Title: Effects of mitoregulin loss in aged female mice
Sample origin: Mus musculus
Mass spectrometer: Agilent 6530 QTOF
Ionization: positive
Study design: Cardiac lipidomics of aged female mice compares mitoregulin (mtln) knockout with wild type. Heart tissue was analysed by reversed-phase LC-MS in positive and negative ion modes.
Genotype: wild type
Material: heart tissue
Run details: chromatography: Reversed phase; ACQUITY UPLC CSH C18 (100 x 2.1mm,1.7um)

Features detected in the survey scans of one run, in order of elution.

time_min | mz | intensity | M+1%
1.13 | 401.200 | 2.5e3 | -
1.13 | 455.810 | 2.2e3 | -
1.15 | 491.289 | 2.5e4 | 71
1.15 | 364.190 | 1.7e4 | 22
1.15 | 447.789 | 7.8e3 | -
1.15 | 314.201 | 6.6e3 | -
1.15 | 440.799 | 6.3e3 | -
1.15 | 727.423 | 4.2e3 | 88
1.15 | 642.848 | 3.1e3 | -
1.15 | 380.889 | 2.7e3 | 85
1.15 | 579.677 | 2.3e3 | 92
1.16 | 570.827 | 2.6e4 | 67
1.16 | 627.387 | 2.2e4 | -
1.16 | 540.862 | 1.6e4 | 49
1.16 | 981.568 | 6.1e3 | 70
1.16 | 546.672 | 2.9e3 | -
1.16 | 734.428 | 2.8e3 | 74
1.16 | 529.381 | 2.1e3 | -
1.17 | 546.284 | 2.7e4 | -
1.17 | 537.260 | 2.1e4 | 35
1.17 | 547.285 | 1.6e4 | -
1.17 | 662.406 | 1.3e4 | 72
1.17 | 447.263 | 4.2e3 | -
1.17 | 368.351 | 2.7e3 | -
1.18 | 462.275 | 6.8e3 | -
1.18 | 668.297 | 2.8e3 | -
1.19 | 619.284 | 2.4e4 | 38
1.19 | 656.292 | 4.1e3 | -
1.19 | 362.228 | 2.6e3 | -
1.21 | 635.315 | 2.6e4 | 44
1.21 | 1334.891 | 5.4e3 | 77
1.21 | 576.293 | 3.1e3 | -
1.22 | 1140.642 | 9.7e3 | 65
1.22 | 368.280 | 4.4e3 | -
1.22 | 486.288 | 3.1e3 | -
1.22 | 145.050 | 2.3e3 | -
1.22 | 147.065 | 2.2e3 | -
1.22 | 484.257 | 2.0e3 | -
1.23 | 127.038 | 4.8e3 | -
1.23 | 1323.802 | 2.9e3 | 69
1.23 | 531.278 | 2.3e3 | -
1.23 | 455.796 | 2.2e3 | -
1.24 | 1079.710 | 5.6e3 | 68
1.24 | 530.345 | 4.7e3 | 41
1.24 | 835.425 | 4.3e3 | 51
1.24 | 580.360 | 4.3e3 | -
1.24 | 372.289 | 3.7e3 | -
1.24 | 896.573 | 2.5e3 | -
1.24 | 367.104 | 2.4e3 | -
1.25 | 135.080 | 2.1e4 | 11
1.25 | 344.274 | 5.9e3 | 25
1.25 | 664.330 | 3.3e3 | 57
1.25 | 283.163 | 3.1e3 | -
1.26 | 250.118 | 1.4e4 | -
1.26 | 251.130 | 2.2e3 | -
1.28 | 332.873 | 8.7e3 | 59
1.28 | 894.569 | 7.8e3 | 60
1.28 | 1309.787 | 6.1e3 | 76
1.28 | 483.251 | 5.9e3 | -
1.28 | 374.258 | 3.9e3 | -
1.28 | 256.222 | 3.0e3 | -
1.28 | 819.002 | 2.2e3 | 56
1.29 | 476.269 | 6.4e3 | 34
1.29 | 798.508 | 3.5e3 | -
1.29 | 774.976 | 2.4e3 | -
1.30 | 532.323 | 1.5e4 | 21
1.30 | 532.665 | 3.4e3 | -
1.31 | 797.518 | 1.6e4 | -
1.31 | 531.997 | 1.5e4 | -
1.32 | 796.989 | 1.6e4 | 47
1.32 | 459.251 | 1.3e4 | -
1.32 | 288.289 | 9.0e3 | 21
1.32 | 409.341 | 4.6e3 | -
1.32 | 775.478 | 2.2e3 | 68
1.32 | 431.967 | 2.1e3 | -
1.32 | 819.503 | 2.1e3 | -
1.32 | 374.917 | 1.9e3 | -
1.34 | 751.530 | 2.1e3 | -
1.34 | 366.258 | 1.9e3 | -
1.35 | 375.768 | 2.8e4 | -
1.35 | 531.662 | 1.6e4 | -
1.35 | 661.385 | 3.7e3 | -
1.35 | 658.947 | 1.9e3 | 86
1.36 | 1448.923 | 1.3e4 | 82
1.36 | 703.958 | 9.4e3 | -
1.36 | 465.777 | 5.7e3 | 62
1.36 | 704.460 | 3.7e3 | -
1.36 | 930.545 | 3.0e3 | 55
1.36 | 860.462 | 2.1e3 | -
1.36 | 250.848 | 2.1e3 | -
1.36 | 557.859 | 2.1e3 | -
1.36 | 402.227 | 1.9e3 | -
1.37 | 702.955 | 2.1e4 | 86
1.37 | 447.259 | 6.5e3 | -
1.37 | 750.526 | 4.3e3 | -
1.37 | 256.177 | 3.1e3 | -
1.37 | 263.505 | 3.0e3 | -
1.37 | 676.424 | 2.2e3 | 88
1.37 | 385.201 | 2.0e3 | -
1.37 | 724.470 | 1.9e3 | -
1.38 | 468.973 | 2.1e4 | 84
1.38 | 376.269 | 1.4e4 | -
1.38 | 530.331 | 2.8e3 | -
1.38 | 541.856 | 2.7e3 | -
1.38 | 398.998 | 2.6e3 | 47
1.40 | 446.275 | 2.3e4 | -
1.40 | 363.242 | 1.5e4 | -
1.40 | 647.369 | 1.5e4 | 36
1.40 | 429.228 | 1.3e4 | -
1.40 | 324.189 | 4.1e3 | -
1.40 | 443.210 | 2.2e3 | -
1.40 | 899.513 | 2.2e3 | -
1.40 | 421.234 | 2.0e3 | -
1.40 | 603.353 | 1.9e3 | -
1.41 | 362.989 | 1.5e4 | 46
1.41 | 262.840 | 5.8e3 | 55
1.41 | 372.741 | 5.4e3 | 42
1.41 | 353.754 | 4.3e3 | 55
1.41 | 743.455 | 3.8e3 | -
1.41 | 351.979 | 3.5e3 | -
1.42 | 371.743 | 1.2e4 | 64
1.42 | 742.476 | 6.0e3 | -
1.42 | 352.237 | 3.1e3 | -
1.42 | 744.465 | 3.0e3 | -
1.42 | 263.508 | 2.9e3 | -
1.42 | 381.221 | 2.8e3 | -
1.42 | 398.277 | 2.1e3 | -
1.42 | 356.346 | 2.1e3 | -
1.43 | 474.265 | 2.0e4 | -
1.43 | 245.110 | 8.2e3 | -
1.43 | 457.289 | 3.1e3 | -
1.43 | 373.242 | 2.5e3 | -
1.43 | 888.457 | 2.1e3 | -
1.43 | 450.273 | 2.0e3 | -
1.44 | 370.295 | 2.0e4 | 23
1.44 | 632.879 | 1.5e4 | 91
1.44 | 544.328 | 4.7e3 | 46
1.44 | 574.368 | 4.4e3 | 69
1.44 | 830.528 | 3.4e3 | 58
1.44 | 611.384 | 3.0e3 | -
1.44 | 600.264 | 2.7e3 | -
1.44 | 530.322 | 2.6e3 | -
1.44 | 421.222 | 2.5e3 | -
1.44 | 527.841 | 2.5e3 | -
1.45 | 378.239 | 1.2e4 | 44
1.45 | 457.223 | 6.7e3 | -
1.45 | 596.404 | 4.4e3 | 70
1.45 | 534.833 | 3.8e3 | 72
1.45 | 558.351 | 3.0e3 | -
1.45 | 422.255 | 2.2e3 | 95
1.47 | 546.274 | 2.7e4 | 34
1.47 | 478.222 | 4.5e3 | 31
1.47 | 516.988 | 2.1e3 | -
1.47 | 518.852 | 2.0e3 | -
1.47 | 610.868 | 1.9e3 | -
1.47 | 630.383 | 1.9e3 | -
1.48 | 498.311 | 1.3e4 | -
1.48 | 283.167 | 3.5e3 | -
1.48 | 529.253 | 2.6e3 | -
1.48 | 243.685 | 2.3e3 | -
1.48 | 414.315 | 2.0e3 | -
1.49 | 298.201 | 1.5e4 | -
1.49 | 423.358 | 1.1e4 | 30
1.49 | 616.347 | 3.4e3 | 48
1.49 | 1207.792 | 3.0e3 | 77
1.50 | 475.279 | 1.3e4 | 50
1.50 | 403.270 | 9.2e3 | 72
1.50 | 582.385 | 4.5e3 | 63
1.50 | 444.256 | 3.5e3 | -
1.51 | 497.797 | 1.5e4 | -
1.51 | 994.584 | 1.3e4 | 64
1.51 | 352.320 | 2.1e3 | -
1.51 | 404.271 | 1.8e3 | -
1.53 | 458.226 | 4.4e3 | -
1.53 | 911.567 | 3.9e3 | -
1.53 | 612.884 | 2.8e3 | -
1.53 | 345.234 | 2.5e3 | -
1.54 | 812.422 | 1.2e4 | 46
1.54 | 580.351 | 1.8e3 | -
1.55 | 445.331 | 3.5e3 | -
1.55 | 527.830 | 2.1e3 | -
1.55 | 486.328 | 1.9e3 | -
1.56 | 396.311 | 2.2e4 | 26
1.56 | 456.290 | 6.9e3 | -
1.56 | 441.537 | 4.2e3 | -
1.56 | 542.335 | 3.3e3 | -
1.56 | 619.390 | 2.1e3 | -
1.56 | 602.720 | 1.9e3 | 117
1.56 | 386.253 | 1.9e3 | -
1.57 | 910.564 | 7.1e3 | -
1.57 | 881.563 | 3.7e3 | 111
1.58 | 573.370 | 2.8e3 | 104
1.60 | 579.677 | 2.2e3 | 101
1.61 | 588.379 | 1.1e4 | -
1.61 | 266.151 | 7.4e3 | 24
1.61 | 441.290 | 4.6e3 | -
1.62 | 536.669 | 5.3e3 | -
1.62 | 713.920 | 3.4e3 | -
1.63 | 712.416 | 2.5e4 | 75
1.63 | 386.249 | 1.9e3 | -
1.64 | 455.787 | 1.2e4 | -
1.64 | 588.045 | 1.0e4 | 28
1.64 | 803.997 | 6.2e3 | 92
1.64 | 588.714 | 5.9e3 | -
1.64 | 395.260 | 2.8e3 | -
1.64 | 727.437 | 2.7e3 | 44
1.66 | 474.281 | 7.9e3 | -
1.66 | 607.369 | 6.7e3 | 64
1.66 | 300.324 | 1.9e3 | -
1.66 | 502.985 | 1.9e3 | -
1.67 | 589.377 | 5.9e3 | 61
1.67 | 682.952 | 3.9e3 | -
1.67 | 593.385 | 3.4e3 | -
1.67 | 385.203 | 2.2e3 | -
1.68 | 399.252 | 3.7e3 | -
1.68 | 537.004 | 2.7e3 | -
1.68 | 445.041 | 2.3e3 | -
1.68 | 366.283 | 1.9e3 | -
1.68 | 350.304 | 1.9e3 | -
1.68 | 346.230 | 1.8e3 | -
1.69 | 294.206 | 1.3e4 | 26
1.69 | 454.970 | 7.4e3 | 100
1.69 | 251.128 | 3.9e3 | -
1.69 | 364.284 | 3.7e3 | -
1.70 | 1279.777 | 2.9e4 | 74
1.70 | 414.228 | 1.5e4 | -
1.70 | 538.494 | 6.9e3 | -
1.70 | 592.717 | 4.9e3 | 38
1.70 | 381.207 | 2.8e3 | -
1.70 | 407.185 | 1.9e3 | -
1.71 | 412.320 | 1.1e4 | 32
1.71 | 525.355 | 9.5e3 | -
1.71 | 682.450 | 7.9e3 | -
1.71 | 524.478 | 7.6e3 | 39
1.71 | 457.272 | 5.0e3 | -
1.71 | 449.259 | 4.1e3 | -
1.71 | 320.702 | 2.6e3 | -
1.71 | 378.294 | 2.5e3 | -
1.71 | 479.238 | 2.0e3 | -
1.73 | 452.321 | 2.2e4 | 27
1.73 | 200.200 | 8.2e3 | 14
1.73 | 478.238 | 3.6e3 | -
1.73 | 443.377 | 2.1e3 | -
1.73 | 527.810 | 1.9e3 | -
1.73 | 320.953 | 1.9e3 | -
1.74 | 459.356 | 2.5e4 | -
1.74 | 534.297 | 6.5e3 | 35
1.74 | 506.276 | 2.8e3 | -
1.74 | 539.497 | 2.7e3 | -
1.75 | 520.283 | 1.6e4 | 34
1.75 | 525.690 | 8.4e3 | 55
1.75 | 591.851 | 3.6e3 | 65
1.75 | 398.996 | 2.0e3 | -
1.76 | 305.169 | 5.4e3 | 21
1.76 | 788.029 | 2.6e3 | -
1.77 | 796.989 | 1.8e4 | 92
1.77 | 422.327 | 5.3e3 | -
1.77 | 532.665 | 3.1e3 | -
1.79 | 531.663 | 1.4e4 | 90
1.79 | 669.432 | 2.9e3 | -
1.79 | 472.785 | 2.3e3 | 49
1.80 | 540.699 | 1.7e4 | -
1.80 | 405.527 | 1.1e4 | -
1.80 | 681.950 | 9.5e3 | -
1.80 | 660.483 | 3.5e3 | -
1.81 | 541.033 | 6.7e3 | -
1.81 | 470.301 | 3.3e3 | -
1.81 | 527.360 | 3.1e3 | -
1.81 | 620.379 | 3.0e3 | -
1.81 | 683.446 | 2.4e3 | -
1.82 | 810.042 | 1.1e4 | 21
1.82 | 394.267 | 5.1e3 | -
1.82 | 572.437 | 4.4e3 | -
1.82 | 616.463 | 4.4e3 | -
1.82 | 416.330 | 3.8e3 | -
1.82 | 444.788 | 2.4e3 | -
1.83 | 528.410 | 5.5e3 | 33
1.83 | 761.402 | 4.2e3 | 48
1.83 | 394.520 | 3.7e3 | -
1.83 | 485.360 | 2.9e3 | -
1.85 | 396.329 | 6.5e3 | 27
1.85 | 593.051 | 5.3e3 | -
1.85 | 470.043 | 4.0e3 | -
1.85 | 296.258 | 3.7e3 | 30
1.85 | 441.352 | 2.2e3 | -
1.86 | 405.275 | 1.1e4 | 54
1.86 | 626.055 | 9.4e3 | 30
1.86 | 484.378 | 6.6e3 | -
1.86 | 626.725 | 6.5e3 | -
1.86 | 440.358 | 5.7e3 | -
1.86 | 384.347 | 4.8e3 | -
1.86 | 352.308 | 4.0e3 | 29
1.86 | 938.578 | 3.8e3 | 102
1.86 | 455.638 | 3.2e3 | -
1.86 | 485.367 | 3.0e3 | -
1.86 | 430.254 | 2.6e3 | -
1.87 | 569.347 | 1.1e4 | -
1.87 | 809.541 | 1.0e4 | 54
1.87 | 581.380 | 8.6e3 | -
1.87 | 930.545 | 5.7e3 | 53
1.87 | 313.144 | 2.8e3 | -
1.87 | 308.278 | 1.9e3 | -
1.88 | 465.778 | 9.5e3 | 62
1.88 | 517.859 | 9.2e3 | -
1.88 | 466.778 | 5.1e3 | -
1.88 | 469.795 | 3.6e3 | -
1.88 | 291.195 | 3.3e3 | -
1.88 | 522.336 | 2.5e3 | -
1.88 | 467.290 | 2.4e3 | -
1.88 | 641.064 | 2.3e3 | -
1.89 | 309.183 | 2.0e4 | 35
1.89 | 310.183 | 7.7e3 | 33
1.89 | 345.241 | 7.2e3 | 62
1.89 | 555.041 | 4.7e3 | -
1.90 | 1069.682 | 2.0e4 | 61
1.90 | 357.233 | 1.9e4 | 65
1.90 | 626.390 | 1.1e4 | -
1.90 | 495.342 | 3.8e3 | 63
1.90 | 457.290 | 1.9e3 | -
1.90 | 416.782 | 1.9e3 | -
1.92 | 513.337 | 1.1e4 | -
1.92 | 1095.600 | 1.9e3 | 71
1.93 | 548.307 | 1.1e4 | 63
1.93 | 513.830 | 6.3e3 | 39
1.93 | 545.345 | 6.1e3 | -
1.93 | 554.707 | 4.5e3 | -
1.93 | 342.558 | 3.0e3 | 61
1.94 | 774.468 | 6.0e3 | 104
1.94 | 419.184 | 2.0e3 | -
1.94 | 358.568 | 2.0e3 | -
1.95 | 516.648 | 5.1e3 | 105
1.96 | 544.340 | 1.7e4 | -
1.98 | 1038.647 | 1.0e4 | 58
1.98 | 596.338 | 3.9e3 | -
1.98 | 557.359 | 3.0e3 | 66
1.98 | 223.116 | 2.6e3 | -
1.98 | 482.326 | 2.1e3 | -
1.99 | 845.046 | 3.3e3 | 32
1.99 | 347.229 | 2.5e3 | -
1.99 | 406.027 | 2.4e3 | -
1.99 | 346.889 | 2.3e3 | -
1.99 | 398.587 | 2.2e3 | -
2.00 | 279.159 | 2.3e4 | 18
2.00 | 433.783 | 1.5e4 | -
2.00 | 149.023 | 1.3e4 | 9
2.00 | 205.084 | 1.0e4 | 17
2.00 | 555.376 | 3.2e3 | -
2.00 | 888.567 | 2.5e3 | -
2.00 | 473.351 | 2.1e3 | -
2.01 | 301.141 | 1.3e4 | 20
2.01 | 542.334 | 3.2e3 | -
2.01 | 554.290 | 2.2e3 | -
2.02 | 579.045 | 1.2e4 | -
2.02 | 472.341 | 5.2e3 | -
2.02 | 422.777 | 3.4e3 | -
2.02 | 485.359 | 2.2e3 | -
2.02 | 104.132 | 1.9e3 | -
2.03 | 442.346 | 3.7e3 | -
2.03 | 676.423 | 2.8e3 | 78
2.03 | 845.547 | 2.1e3 | 51
2.03 | 737.992 | 2.0e3 | 91
2.05 | 434.034 | 1.5e4 | -
2.05 | 563.366 | 8.1e3 | 109
2.06 | 597.878 | 6.4e3 | -
2.06 | 423.028 | 3.0e3 | 28
2.06 | 352.312 | 2.3e3 | -
2.06 | 416.533 | 2.1e3 | -
2.07 | 866.557 | 2.3e4 | 106
2.07 | 434.536 | 3.6e3 | -
2.07 | 889.072 | 2.1e3 | 68
2.07 | 726.468 | 1.9e3 | -
2.08 | 844.544 | 3.3e3 | -
2.08 | 423.280 | 2.3e3 | -
2.09 | 854.005 | 8.3e3 | 110
2.09 | 300.289 | 3.8e3 | -
2.11 | 448.342 | 1.3e4 | 30
2.11 | 569.674 | 9.6e3 | 112
2.11 | 579.378 | 4.5e3 | -
2.11 | 386.326 | 2.2e3 | -
2.12 | 762.555 | 2.9e3 | 43
2.12 | 434.788 | 1.9e3 | -
2.13 | 745.991 | 9.8e3 | 88
2.13 | 718.529 | 4.0e3 | 42
2.13 | 187.060 | 2.1e3 | -
2.14 | 497.664 | 8.7e3 | 95
2.14 | 114.091 | 1.9e3 | -
2.15 | 639.387 | 1.0e4 | 71
2.15 | 674.504 | 5.1e3 | 44
2.15 | 505.808 | 2.5e3 | 59
2.17 | 196.127 | 1.9e3 | -
2.18 | 586.453 | 7.4e3 | 35
2.18 | 630.479 | 6.7e3 | 36
2.19 | 542.425 | 7.9e3 | 34
2.19 | 370.330 | 4.1e3 | -
2.21 | 410.348 | 1.0e4 | 24
2.21 | 498.390 | 1.0e4 | -
2.21 | 455.371 | 3.2e3 | -
2.21 | 352.318 | 2.2e3 | -
2.22 | 186.058 | 1.3e4 | -
2.22 | 454.374 | 1.0e4 | -
